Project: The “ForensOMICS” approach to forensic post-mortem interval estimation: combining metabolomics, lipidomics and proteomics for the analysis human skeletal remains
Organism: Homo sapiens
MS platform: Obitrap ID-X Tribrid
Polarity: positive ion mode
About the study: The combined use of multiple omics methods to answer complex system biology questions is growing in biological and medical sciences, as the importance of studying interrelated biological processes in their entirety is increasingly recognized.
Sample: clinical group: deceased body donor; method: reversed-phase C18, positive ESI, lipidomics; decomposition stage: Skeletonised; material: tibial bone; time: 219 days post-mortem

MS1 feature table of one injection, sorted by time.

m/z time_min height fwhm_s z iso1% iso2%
793.0633 12.48 4.1e5 3 - - -
780.7423 12.48 4.0e5 7 1 41 -
946.1514 12.48 4.0e5 4 - - -
921.7289 12.48 3.2e5 5 1 78 -
752.6907 12.48 2.4e5 6 1 48 -
954.8439 12.48 2.1e5 12 - - -
909.6206 12.48 2.0e5 6 - - -
369.3519 12.48 2.0e5 7 - - -
510.3651 12.48 1.9e5 5 - - -
453.3617 12.48 1.8e5 35 - - -
888.6109 12.48 1.8e5 12 - - -
967.6626 12.48 1.7e5 7 - - -
612.5035 12.48 1.7e5 41 - - -
808.7729 12.48 1.7e5 6 - - -
646.6279 12.52 7.6e5 6 1 53 -
504.7019 12.52 1.8e5 13 - - -
367.3362 12.52 1.7e5 7 - - -
646.4991 12.52 1.7e5 55 - - -
920.8557 12.53 4.5e5 7 1 77 44
964.8668 12.53 1.7e5 6 1 79 -
815.7086 12.56 1.8e5 9 - - -
841.7237 12.58 4.6e5 10 - - -
672.6437 12.58 2.8e5 6 1 35 -
514.4213 12.58 2.0e5 23 - - -
539.7182 12.58 1.9e5 3 - - -
666.4668 12.59 1.8e5 9 - - -
1036.0230 12.59 1.7e5 5 1 78 -
630.5967 12.60 3.4e5 6 1 38 -
707.6308 12.60 2.3e5 6 - - -
752.5143 12.60 1.9e5 7 - - -
994.7504 12.60 1.7e5 8 - - -
921.8073 12.62 7.8e5 5 1 35 -
768.7430 12.62 7.0e5 5 1 48 -
796.7746 12.62 3.7e5 4 1 72 -
469.3609 12.62 3.0e5 7 - - -
789.6538 12.63 3.5e5 5 1 68 -
706.6276 12.63 2.9e5 7 - - -
534.3871 12.63 2.8e5 7 - - -
871.7143 12.64 2.4e5 5 - - -
842.7275 12.64 2.1e5 9 - - -
893.7547 12.64 2.0e5 11 1 63 -
889.7259 12.65 8.1e5 5 1 61 22
867.7394 12.65 6.8e5 6 1 53 -
934.7849 12.65 4.6e5 6 1 91 33
873.7308 12.65 3.7e5 5 - - -
907.7569 12.65 2.4e5 6 - - -
870.7106 12.65 2.3e5 6 - - -
952.8307 12.65 1.9e5 8 - - -
642.1116 12.66 1.8e5 17 - - -
874.7354 12.69 2.7e5 8 - - -
918.8389 12.71 3.0e5 8 - - -
914.8153 12.71 2.7e5 11 - - -
651.7892 12.71 1.9e5 20 - - -
904.7932 12.72 2.9e5 3 1 53 -
932.8243 12.72 2.2e5 3 - - -
680.8058 12.72 2.2e5 27 - - -
821.6795 12.73 2.0e5 5 1 63 -
934.8184 12.76 2.4e5 4 1 69 -
919.7846 12.77 5.6e5 6 - - -
913.7033 12.77 2.1e5 6 1 66 -
873.7311 12.82 3.0e5 5 - - -
922.6648 12.82 2.9e5 5 - - -
583.7438 12.82 2.6e5 1 - - -
519.7111 12.82 2.2e5 11 - - -
910.1221 12.82 2.2e5 12 - - -
510.0330 12.82 2.1e5 26 - - -
840.7909 12.82 2.0e5 3 - - -
915.8174 12.82 1.9e5 15 - - -
794.7589 12.82 1.9e5 7 1 63 -
467.4132 12.82 1.8e5 4 - - -
990.1773 12.82 1.7e5 6 - - -
487.3607 12.82 1.7e5 7 - - -
504.3673 12.83 1.8e5 9 3 90 -
788.7842 12.85 2.5e5 8 - - -
509.6982 12.85 2.5e5 6 - - -
789.7872 12.85 2.3e5 6 - - -
1082.8009 12.85 1.9e5 5 - - -
536.4035 12.85 1.9e5 9 - - -
778.7639 12.87 2.9e5 6 - - -
539.7181 12.88 1.9e5 15 - - -
947.8732 12.89 2.5e5 5 - - -
871.7146 12.89 2.4e5 7 - - -
859.1020 12.89 1.9e5 13 - - -
939.7132 12.89 1.9e5 3 - - -
944.8611 12.90 5.5e5 7 1 67 -
866.5981 12.90 2.0e5 24 - - -
577.5187 12.90 2.0e5 5 - - -
619.6000 12.90 1.7e5 7 - - -
956.8612 12.91 2.0e5 9 1 81 -
762.7694 12.91 2.0e5 6 - - -
958.8757 12.91 1.6e5 9 1 65 -
923.7438 12.92 3.3e5 9 1 88 -
929.8306 12.93 8.1e5 9 - - -
558.4173 12.93 4.1e5 2 - - -
830.7251 12.93 3.2e5 6 1 58 -
618.5964 12.93 3.1e5 5 - - -
928.8302 12.94 7.4e5 9 - - -
829.7243 12.94 3.5e5 7 - - -
694.6263 12.94 2.6e5 6 - - -
694.6493 12.97 6.6e5 3 1 37 -
666.6178 12.97 6.5e5 4 1 54 -
369.3519 12.97 3.9e5 5 - - -
808.7743 12.97 3.2e5 8 1 69 -
836.8037 12.97 1.9e5 7 1 46 -
782.7586 12.98 2.9e5 5 - - -
720.6433 12.98 2.4e5 8 1 47 -
504.7016 12.99 2.1e5 5 - - -
572.9324 12.99 1.6e5 7 - - -
791.6689 13.02 7.1e5 4 1 63 20
872.7253 13.02 3.9e5 4 1 65 26
519.3766 13.02 3.2e5 8 - - -
752.7479 13.02 1.6e5 19 1 65 -
869.7551 13.03 4.2e5 9 1 64 -
895.7708 13.03 3.8e5 11 - - -
569.0686 13.04 1.8e5 5 - - -
627.4360 13.10 1.7e5 30 - - -
968.1650 13.11 1.7e5 23 - - -
1140.8167 13.12 3.5e5 3 - - -
862.7834 13.12 2.3e5 5 1 43 -
845.7010 13.12 1.8e5 5 - - -
916.8309 13.13 7.1e5 7 1 72 -
896.7742 13.13 3.0e5 11 1 35 -
868.8207 13.13 1.8e5 13 - - -
988.9186 13.17 4.6e5 6 1 58 28
834.7894 13.17 2.0e5 12 1 61 -
835.6191 13.17 2.0e5 25 - - -
680.8056 13.17 1.9e5 4 - - -
674.6591 13.20 2.4e5 6 - - -
675.6626 13.21 1.9e5 4 - - -
632.6123 13.23 4.2e5 5 1 37 -
708.6433 13.28 2.6e5 6 1 64 -
794.7931 13.28 2.1e5 6 1 45 -
764.7485 13.28 2.0e5 8 - - -
766.7632 13.29 5.0e5 6 1 49 -
958.8774 13.34 4.9e5 6 1 84 -
792.7784 13.34 2.4e5 10 1 51 -
947.8804 13.34 2.3e5 10 - - -
740.7488 13.34 1.9e5 6 - - -
816.8158 13.35 7.9e5 8 1 59 14
842.8307 13.35 5.3e5 8 1 68 -
1046.9087 13.36 3.1e5 6 - - -
899.7446 13.36 2.5e5 6 1 86 34
666.1310 13.36 1.9e5 10 - - -
946.8765 13.36 3.8e5 8 - - -
925.7605 13.36 3.4e5 5 1 66 -
806.7945 13.36 3.1e5 6 1 68 -
873.7304 13.37 2.1e5 6 1 51 -
857.7539 13.38 4.1e5 6 1 50 -
1047.9134 13.38 2.7e5 5 1 50 -
790.8002 13.39 3.4e5 6 1 56 -
1067.0643 13.40 2.1e5 4 1 63 -
1043.9890 13.41 4.5e5 6 1 73 30
1039.0336 13.41 3.9e5 4 1 70 -
621.7696 13.42 4.1e5 8 - - -
1022.0083 13.42 3.3e5 5 1 75 -
960.8327 13.42 2.0e5 6 1 65 -
834.8257 13.42 1.7e5 4 - - -
680.8055 13.45 2.0e5 7 - - -
510.3658 13.45 1.6e5 33 - - -
828.7214 13.46 2.4e5 7 - - -
754.7641 13.47 5.7e5 6 1 63 -
782.7939 13.47 2.7e5 6 1 43 -
918.8469 13.51 7.7e5 13 1 74 -
369.3518 13.51 4.5e5 6 1 22 -
924.6402 13.51 2.6e5 3 - - -
1058.0040 13.51 2.6e5 3 1 60 -
778.7635 13.51 2.5e5 6 - - -
1053.0494 13.51 2.4e5 4 1 89 -
804.7787 13.51 1.9e5 8 - - -
946.6524 13.51 1.8e5 6 - - -
668.6336 13.52 2.6e5 3 - - -
696.6645 13.52 2.6e5 5 1 47 -
897.7860 13.52 2.5e5 4 1 60 -
830.8309 13.52 1.9e5 7 1 72 -
881.1153 13.62 1.6e5 9 - - -
524.7082 13.64 3.0e5 5 - - -
583.4095 13.64 2.8e5 4 - - -
862.8200 13.64 2.7e5 8 1 57 -
836.8043 13.64 2.3e5 6 1 42 -
944.8618 13.64 2.0e5 17 1 73 -
780.7787 13.68 3.0e5 18 - - -
487.3608 13.69 2.1e5 8 - - -
554.4621 13.69 2.0e5 9 - - -
510.4359 13.70 3.1e5 6 - - -
763.6951 13.70 2.6e5 10 1 61 -
837.0890 13.70 2.4e5 11 - - -
853.7987 13.71 2.4e5 5 1 46 -
958.8771 13.78 3.5e5 10 - - -
897.8804 13.78 3.0e5 11 1 46 -
583.7440 13.78 1.7e5 3 - - -
792.7787 13.78 1.6e5 10 - - -
766.7634 13.78 1.6e5 5 - - -
1028.9498 13.79 7.4e5 6 1 83 36
794.7943 13.79 4.5e5 6 1 57 -
960.8915 13.79 4.4e5 8 - - -
896.8770 13.81 5.1e5 8 - - -
563.7365 13.81 3.4e5 4 - - -
959.8809 13.81 2.6e5 11 - - -
796.8078 13.81 2.2e5 5 1 46 -
986.9074 13.81 1.7e5 8 1 62 -
768.7792 13.82 6.1e5 5 1 45 19
961.8963 13.82 3.0e5 5 1 47 -
818.8310 13.82 4.3e5 6 - - -
627.1011 13.82 2.0e5 12 - - -
911.8014 13.84 4.5e5 5 1 61 18
819.8343 13.85 3.0e5 6 1 38 -
885.7861 13.85 2.6e5 4 1 76 -
1058.9964 13.88 2.7e5 6 1 73 -
853.7995 13.92 3.9e5 6 1 45 -
782.7947 13.95 2.5e5 6 1 75 -
894.8465 13.96 5.3e5 6 1 66 -
920.8622 13.96 4.0e5 7 1 84 -
443.3355 13.96 3.1e5 6 - - -
884.8773 13.96 2.7e5 7 1 74 -
948.8901 13.96 2.6e5 6 - - -
1082.8017 13.96 1.9e5 11 - - -
858.8615 14.00 2.5e5 6 1 58 -
1093.7782 14.00 2.0e5 6 1 75 43
946.8773 14.03 3.1e5 14 - - -
910.8578 14.04 2.1e5 8 1 72 -
537.6761 14.05 2.0e5 5 - - -
695.1466 14.05 1.8e5 3 - - -
947.8808 14.07 2.0e5 15 - - -
908.8620 14.08 4.0e5 5 - - -
1006.8353 14.08 3.8e5 5 1 61 -
890.8517 14.08 1.7e5 7 - - -
504.7017 14.09 2.2e5 15 - - -
656.4535 14.09 1.8e5 13 - - -
514.3917 14.09 1.7e5 7 - - -
483.8781 14.15 3.5e5 9 - - -
695.1468 14.15 2.1e5 4 - - -
876.7994 14.17 4.5e5 3 - - -
902.8148 14.17 2.5e5 3 - - -
808.8105 14.17 1.9e5 5 - - -
987.9122 14.20 1.9e5 8 - - -
881.8679 14.20 1.8e5 6 1 31 -
988.9227 14.27 1.9e5 9 1 69 -
810.7108 14.27 1.9e5 6 1 80 -
960.8937 14.29 5.4e5 9 1 58 -
934.8780 14.29 4.6e5 7 1 67 -
846.8617 14.29 3.9e5 6 1 65 20
962.9052 14.29 3.5e5 7 1 42 -
909.8657 14.30 6.2e5 5 1 30 -
936.8906 14.30 4.0e5 5 1 48 -
564.0713 14.34 1.7e5 4 - - -
430.3806 14.37 3.1e5 5 - - -
1098.0163 14.39 7.7e5 5 1 38 -
912.9090 14.39 7.5e5 6 1 53 20
1097.0128 14.39 6.6e5 7 - - -
924.7457 14.39 4.3e5 5 1 87 -
966.6926 14.39 1.9e5 4 - - -
952.7768 14.39 1.7e5 5 1 63 -
938.9238 14.40 2.6e5 6 1 91 -
810.8261 14.40 1.7e5 5 - - -
1127.0594 14.42 6.2e5 7 - - -
485.3555 14.43 1.6e5 9 - - -
1128.0625 14.44 5.9e5 6 1 42 -
886.8931 14.44 4.1e5 7 1 61 -
881.8304 14.45 2.1e5 5 - - -
948.8937 14.49 1.9e5 14 - - -
734.7526 14.50 2.4e5 6 1 45 -
736.6747 14.50 2.3e5 5 1 47 -
519.7111 14.53 2.2e5 19 - - -
922.8776 14.53 2.0e5 13 - - -
708.7372 14.56 3.4e5 7 1 57 -
682.7217 14.62 2.8e5 5 1 56 -
931.8799 14.62 2.0e5 7 1 50 -
750.6898 14.63 3.0e5 6 1 72 -
909.8979 14.63 2.6e5 6 1 45 -
883.8825 14.66 1.6e5 8 - - -
988.9248 14.71 2.5e5 10 1 89 -
962.9090 14.74 2.8e5 7 1 78 -
1074.8987 14.74 1.7e5 5 1 88 65
874.8932 14.75 4.5e5 8 1 85 25
936.8934 14.75 3.7e5 6 1 65 -
627.1012 14.76 2.0e5 9 - - -
990.9358 14.76 1.7e5 7 1 50 -
914.9244 14.87 4.8e5 8 1 60 25
1167.0821 14.92 3.7e5 5 1 19 -
